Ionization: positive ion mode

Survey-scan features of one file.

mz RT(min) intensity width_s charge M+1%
114.973 0.41 1.1e1 5 - -
102.085 0.41 6.1e0 4 - -
137.965 0.43 4.1e0 3 - -
112.961 0.45 6.5e0 3 - -
115.974 0.46 5.1e0 5 - -
129.042 0.46 5.1e0 5 - -
111.029 0.47 1.6e1 3 - -
149.954 0.47 9.5e0 7 - -
130.969 0.51 4.9e1 15 - -
102.086 0.52 7.8e0 3 - -
282.059 0.52 3.0e0 5 - -
135.951 0.55 1.1e1 6 - -
185.995 0.56 4.1e0 8 - -
112.957 0.57 9.1e0 5 - -
111.981 0.57 5.1e0 4 - -
131.944 0.58 7.1e0 3 - -
116.983 0.58 3.0e0 3 - -
237.945 0.59 4.3e0 4 - -
187.983 0.60 2.0e0 4 - -
201.028 0.61 3.0e0 4 - -
102.093 0.62 8.1e0 4 - -
155.008 0.62 5.1e0 5 - -
100.932 0.62 4.1e0 3 - -
246.868 0.63 3.3e0 6 - -
142.969 0.63 1.5e1 5 - -
147.058 0.63 3.0e0 4 - -
128.955 0.64 3.6e1 5 - -
158.966 0.65 7.2e1 6 - -
146.170 0.68 4.4e1 4 - -
733.749 0.69 1.9e1 3 - -
303.889 0.69 1.1e1 5 - -
101.023 0.69 7.8e0 4 - -
129.035 0.70 8.3e1 4 - -
215.918 0.70 7.5e1 3 - -
524.908 0.70 5.7e1 4 - -
301.900 0.70 5.1e1 2 - -
703.774 0.70 5.0e1 4 - -
243.014 0.70 4.4e1 4 - -
123.046 0.70 4.1e1 4 - -
384.928 0.71 9.7e1 4 - -
411.929 0.71 4.6e1 4 - -
557.852 0.71 4.3e1 3 - -
203.924 0.71 1.7e1 3 - -
442.871 0.72 4.3e1 3 - -
100.024 0.73 5.9e1 4 - -
455.914 0.73 7.2e0 3 - -
149.952 0.74 2.9e1 5 - -
798.617 0.78 6.2e1 2 - -
512.783 0.78 5.6e1 4 - -
806.549 0.79 9.2e1 2 - -
1076.482 0.79 6.1e1 2 - -
1047.512 0.79 4.6e1 3 - -
118.086 0.87 5.1e1 3 - -
116.044 0.88 4.9e1 2 - -
112.998 0.88 1.2e1 5 - -
202.961 0.90 1.8e1 5 - -
503.201 0.94 3.9e1 5 - -
147.077 0.95 8.1e1 3 - -
476.160 0.95 7.6e1 4 - -
448.170 0.95 4.4e1 3 - -
740.176 0.95 4.1e1 3 - -
133.058 0.95 2.5e1 3 - -
204.086 0.95 2.3e1 4 - -
115.040 0.96 3.6e1 3 - -
859.105 0.96 6.5e1 5 - -
265.019 0.96 5.8e1 5 - -
275.994 0.97 8.3e1 4 - -
397.052 0.97 2.7e1 5 - -
501.026 1.00 2.9e1 4 - -
130.051 1.02 4.4e1 12 - -
385.074 1.02 8.5e0 4 - -
349.975 1.03 1.4e1 6 - -
321.961 1.04 2.2e1 5 - -
143.040 1.04 1.3e1 8 - -
519.000 1.04 1.0e1 4 - -
159.956 1.05 8.4e0 4 - -
396.039 1.07 2.7e1 4 - -
285.911 1.07 1.8e1 2 - -
130.971 1.08 2.0e1 7 - -
113.964 1.11 2.1e1 5 - -
157.019 1.12 3.6e1 6 - -
318.993 1.12 5.1e0 4 - -
115.042 1.13 2.0e1 10 - -
150.080 1.15 5.1e0 4 - -
130.964 1.16 2.0e1 4 - -
215.023 1.16 5.1e0 4 - -
114.070 1.16 3.0e0 7 - -
279.024 1.16 3.0e0 4 - -
322.089 1.17 1.4e1 4 - -
142.949 1.17 4.1e0 3 - -
102.048 1.18 8.1e0 8 - -
130.987 1.18 1.1e1 3 - -
382.069 1.21 2.4e1 6 - -
114.962 1.22 9.3e0 3 - -
113.967 1.23 3.1e1 12 - -
129.044 1.26 9.0e0 5 - -
276.029 1.29 7.9e0 4 - -
136.067 1.30 4.9e1 4 - -
148.064 1.30 2.1e1 6 - -
643.166 1.30 1.3e1 8 - -
364.068 1.31 5.5e1 4 - -
128.956 1.31 3.4e1 4 - -
245.974 1.31 6.7e0 4 - -
173.082 1.31 5.1e0 3 - -
365.096 1.33 2.3e1 2 - -
159.049 1.33 5.1e0 3 - -
358.957 1.35 7.1e0 6 - -
113.969 1.36 3.2e1 10 - -
141.962 1.37 4.8e1 7 - -
102.067 1.37 8.1e0 4 - -
136.063 1.37 6.1e0 4 - -
185.011 1.38 6.7e1 7 - -
141.033 1.38 1.0e1 6 - -
142.967 1.39 1.1e1 4 - -
115.974 1.39 6.4e0 3 - -
127.040 1.40 1.0e1 5 - -
145.935 1.40 6.1e0 3 - -
186.018 1.40 5.1e0 5 - -
104.052 1.41 2.7e1 3 - -
130.972 1.42 3.6e1 10 - -
114.077 1.42 9.1e0 3 - -
129.046 1.42 9.1e0 6 - -
152.053 1.42 9.1e0 4 - -
113.965 1.43 3.9e1 6 - -
114.967 1.44 1.1e1 4 - -
117.930 1.44 5.5e0 6 - -
158.962 1.45 3.8e1 3 - -
170.013 1.46 1.0e1 6 - -
134.050 1.47 4.1e0 3 - -
405.986 1.48 9.4e1 4 - -
143.037 1.49 6.5e1 3 - -
148.060 1.49 2.2e1 9 - -
187.112 1.50 1.9e1 5 - -
114.073 1.50 5.1e0 5 - -
111.010 1.51 8.6e1 5 - -
394.994 1.51 6.7e1 4 - -
347.960 1.51 1.7e1 6 - -
111.008 1.51 7.2e1 5 - -
298.073 1.51 3.0e0 4 - -
336.948 1.52 9.1e0 4 - -
112.958 1.56 7.1e0 2 - -
113.966 1.56 2.9e1 8 - -
152.060 1.57 1.0e1 4 - -
149.959 1.57 7.1e0 5 - -
106.041 1.57 3.0e0 4 - -
141.962 1.58 5.5e1 7 - -
130.048 1.58 3.0e1 5 - -
102.093 1.58 6.1e0 6 - -
112.006 1.58 4.1e0 6 - -
133.933 1.59 2.0e0 5 - -
114.973 1.60 1.3e1 7 - -
185.968 1.61 1.1e1 4 - -
160.101 1.61 7.1e0 7 - -
135.944 1.61 5.1e0 4 - -
378.008 1.61 3.0e0 4 - -
362.979 1.61 3.0e0 4 - -
170.079 1.62 2.5e1 3 - -
117.932 1.62 7.1e0 4 - -
158.965 1.62 4.3e1 7 - -
211.971 1.62 1.9e1 4 - -
143.958 1.62 1.4e1 4 - -
254.986 1.62 5.7e0 2 - -
130.967 1.63 3.4e1 7 - -
673.260 1.64 2.0e0 4 - -
117.940 1.65 8.2e0 3 - -
112.965 1.66 8.1e0 3 - -
111.044 1.66 5.5e0 3 - -
160.113 1.67 5.1e0 4 - -
142.965 1.67 4.1e0 6 - -
147.040 1.67 1.8e1 6 - -
127.043 1.67 6.1e0 3 - -
156.975 1.67 3.0e0 5 - -
124.049 1.68 3.5e1 8 - -
332.125 1.68 8.9e0 5 - -
159.982 1.68 3.8e0 3 - -
143.965 1.69 1.4e1 4 - -
131.061 1.69 4.1e0 5 - -
111.023 1.70 1.0e1 5 - -
621.890 1.70 3.0e0 3 - -
163.059 1.70 2.0e0 3 - -
140.957 1.71 5.1e0 4 - -
128.954 1.72 4.9e1 16 - -
113.964 1.72 3.4e1 9 - -
307.118 1.72 7.1e0 4 - -
104.098 1.73 7.1e0 3 - -
141.961 1.74 5.8e1 5 - -
127.035 1.74 4.1e0 3 - -
139.000 1.75 1.2e1 5 - -
114.074 1.75 4.1e0 3 - -
139.955 1.76 5.1e0 3 - -
131.981 1.77 2.0e0 3 - -
114.968 1.78 9.8e0 6 - -
185.002 1.78 4.1e0 4 - -
538.127 1.80 2.3e1 3 - -
643.170 1.81 6.9e1 3 - -
189.036 1.82 8.1e0 3 - -
158.965 1.83 5.8e1 11 - -
113.036 1.83 9.0e1 4 - -
229.156 1.83 4.9e1 6 - -
130.971 1.83 4.3e1 6 - -
158.961 1.85 5.4e1 5 - -
111.033 1.85 9.1e0 5 - -
230.153 1.86 9.1e0 7 - -
183.091 1.87 7.6e1 4 - -
130.054 1.87 4.0e1 3 - -
182.971 1.87 1.0e1 5 - -
185.038 1.87 3.0e0 4 - -
123.046 1.88 8.2e1 3 - -
166.065 1.88 6.6e1 3 - -
137.074 1.88 2.6e1 3 - -
360.998 1.88 1.9e1 6 - -
307.582 1.89 8.4e1 3 - -
111.027 1.89 1.7e1 5 - -
199.939 1.89 1.3e1 4 - -
346.055 1.89 8.4e1 3 - -
189.043 1.89 7.1e0 4 - -
202.952 1.91 6.1e0 5 - -
104.106 1.91 5.1e0 5 - -
170.040 1.92 4.1e1 4 - -
142.055 1.92 4.1e1 4 - -
102.085 1.93 5.1e0 4 - -
149.028 1.93 5.1e0 10 - -
130.964 1.94 3.1e1 6 - -
141.959 1.97 5.1e1 4 - -
139.011 1.97 1.3e1 7 - -
114.973 1.98 1.4e1 8 - -
117.963 1.99 5.6e0 4 - -
111.020 2.00 1.1e1 3 - -
111.980 2.00 1.1e1 5 - -
145.932 2.02 9.1e0 4 - -
116.072 2.03 2.6e1 5 - -
143.964 2.07 8.3e0 4 - -
484.138 2.08 5.8e0 5 - -
111.512 2.08 3.0e0 2 - -
141.961 2.09 5.1e1 4 - -
130.044 2.10 6.1e0 3 - -
346.117 2.11 9.3e1 2 - -
385.996 2.13 1.1e1 5 - -
110.027 2.14 3.0e0 5 - -
128.951 2.15 4.8e1 9 - -
152.073 2.16 5.1e0 4 - -
150.039 2.16 3.0e0 4 - -
102.022 2.16 3.0e0 7 - -
149.032 2.17 7.7e0 4 - -
141.962 2.18 5.7e1 17 - -
381.114 2.18 2.0e0 5 - -
263.079 2.18 2.0e0 5 - -
112.961 2.20 1.7e1 5 - -
157.076 2.20 2.0e0 4 - -
113.965 2.21 6.4e1 47 - -
130.969 2.22 5.9e1 18 - -
173.073 2.22 3.1e0 5 - -
514.122 2.22 3.0e0 7 - -
120.080 2.23 5.1e0 3 - -
203.133 2.25 2.9e1 5 - -
160.076 2.25 2.6e1 3 - -
128.950 2.26 4.4e1 3 - -
185.017 2.26 5.3e0 4 - -
186.956 2.27 2.1e1 5 - -
149.035 2.27 7.1e0 3 - -
100.513 2.28 7.5e0 4 - -
158.002 2.28 6.1e0 7 - -
249.061 2.28 5.1e0 4 - -
128.038 2.28 2.0e0 4 - -
291.983 2.31 2.0e0 5 - -
114.983 2.33 1.0e1 4 - -
143.950 2.33 7.1e0 7 - -
193.931 2.33 7.1e0 5 - -
142.946 2.33 4.1e0 4 - -
115.961 2.33 1.3e1 6 - -
117.939 2.34 7.2e0 3 - -
114.964 2.35 9.9e0 5 - -
137.980 2.35 3.0e0 4 - -
185.943 2.36 8.1e0 3 - -
102.088 2.36 5.1e0 3 - -
554.723 2.36 5.1e0 3 - -
149.954 2.36 4.1e0 4 - -
132.103 2.36 3.0e0 6 - -
128.955 2.37 5.0e1 9 - -
143.959 2.38 1.0e1 5 - -
158.964 2.39 8.6e1 30 1 11
141.963 2.39 5.3e1 14 - -
145.927 2.39 1.1e1 4 - -
111.513 2.39 5.1e0 2 - -
114.077 2.40 6.1e0 4 - -
428.030 2.40 2.0e0 3 - -
130.039 2.42 3.0e0 4 - -
114.967 2.43 1.2e1 4 - -
102.086 2.44 7.1e0 4 - -
186.144 2.44 4.1e0 5 - -
400.145 2.44 3.6e0 4 - -
349.049 2.44 3.0e0 4 - -
183.956 2.44 2.0e0 4 - -
130.966 2.44 5.6e1 3 - -
246.861 2.44 4.1e0 3 - -
120.079 2.45 9.1e0 6 - -
288.213 2.47 9.1e0 4 - -
121.967 2.47 2.0e0 5 - -
434.158 2.49 1.7e1 2 - -
182.973 2.49 1.1e1 3 - -
116.062 2.49 4.1e0 6 - -
151.958 2.49 2.0e0 4 - -
145.937 2.49 1.5e1 4 - -
117.934 2.50 1.0e1 3 - -
112.008 2.50 7.1e0 5 - -
130.969 2.51 5.4e1 7 - -
169.968 2.52 6.1e0 3 - -
534.201 2.54 8.1e0 3 - -
156.967 2.54 5.6e0 4 - -
131.051 2.55 6.9e1 3 1 9
103.058 2.55 4.4e1 3 - -
120.537 2.55 4.3e0 3 - -
141.959 2.56 4.2e1 6 - -
115.964 2.57 1.3e1 6 - -
745.373 2.60 2.1e1 5 - -
182.993 2.60 7.1e0 4 - -
158.966 2.60 8.9e1 14 - -
114.971 2.60 1.3e1 8 - -
112.957 2.60 1.0e1 6 - -
110.026 2.60 4.6e0 4 - -
127.968 2.61 4.1e0 5 - -
186.023 2.61 2.0e0 4 - -
184.995 2.62 6.9e0 2 - -
203.138 2.64 4.4e1 2 - -
137.958 2.64 5.6e0 5 - -
394.172 2.64 2.0e0 5 - -
404.158 2.65 2.6e1 4 - -
102.087 2.65 8.1e0 3 - -
117.966 2.65 8.1e0 5 - -
169.049 2.65 1.4e1 5 - -
171.155 2.65 6.1e0 7 - -
287.931 2.66 2.0e0 9 - -
447.187 2.66 2.0e0 5 - -
111.020 2.67 2.5e1 6 - -
217.107 2.67 2.4e1 4 - -
145.951 2.67 6.1e0 4 - -
137.077 2.67 2.0e0 5 - -
100.505 2.68 6.1e0 6 - -
242.103 2.70 2.2e1 3 - -
142.961 2.70 7.0e0 4 - -
172.008 2.70 4.1e0 4 - -
202.105 2.71 3.7e1 3 - -
131.981 2.73 5.1e0 6 - -
157.048 2.76 7.1e0 4 - -
287.931 2.76 2.0e0 9 - -
130.970 2.77 6.5e1 6 - -
110.023 2.77 9.1e0 5 - -
177.048 2.77 7.5e0 4 - -
554.142 2.77 3.0e0 4 - -
113.967 2.78 6.5e1 13 - -
114.964 2.78 1.2e1 5 - -
140.012 2.79 6.0e0 5 - -
569.292 2.79 2.0e0 3 - -
101.040 2.81 3.0e0 3 - -
115.974 2.82 9.1e0 5 - -
258.898 2.82 7.1e0 4 - -
138.063 2.82 4.1e0 4 - -
139.033 2.83 8.1e0 4 - -
448.192 2.83 2.0e0 6 - -
128.954 2.84 5.8e1 9 - -
111.021 2.85 2.7e1 8 - -
111.984 2.85 1.5e1 3 - -
140.994 2.87 4.1e0 4 - -
112.963 2.87 1.1e1 4 - -
138.991 2.88 4.1e0 4 - -
158.963 2.89 9.1e1 3 - -
186.959 2.89 3.3e1 6 - -
411.180 2.89 2.0e0 5 - -
113.965 2.91 5.9e1 16 - -
171.999 2.91 9.2e0 6 - -
135.107 2.93 2.0e1 4 - -
328.212 2.93 1.4e1 4 - -
428.158 2.93 3.0e0 3 - -
131.931 2.94 5.1e0 5 - -
300.199 2.94 4.1e0 3 - -
401.222 2.94 3.0e0 3 - -
604.332 2.95 4.1e0 3 - -
112.021 2.96 1.0e1 10 - -
138.972 2.96 7.1e0 7 - -
165.986 2.96 4.1e0 5 - -
126.961 2.97 5.1e0 5 - -
159.966 2.98 1.2e1 5 - -
186.956 2.98 2.7e1 4 - -
187.963 2.98 4.1e0 4 - -
111.018 2.99 2.8e1 3 - -
137.049 2.99 3.0e0 2 - -
119.968 3.00 2.0e0 4 - -
141.962 3.01 5.2e1 8 - -
478.206 3.02 3.0e0 4 - -
419.194 3.03 3.0e0 3 - -
195.952 3.03 3.0e0 3 - -
153.000 3.04 2.0e0 2 - -
128.954 3.04 6.2e1 5 - -
231.177 3.06 3.3e1 4 - -
112.960 3.06 1.2e1 8 - -
253.126 3.07 3.9e1 3 - -
149.963 3.08 5.1e0 4 - -
110.017 3.09 1.1e1 18 - -
131.934 3.09 4.1e0 4 - -
127.046 3.10 6.1e0 6 - -
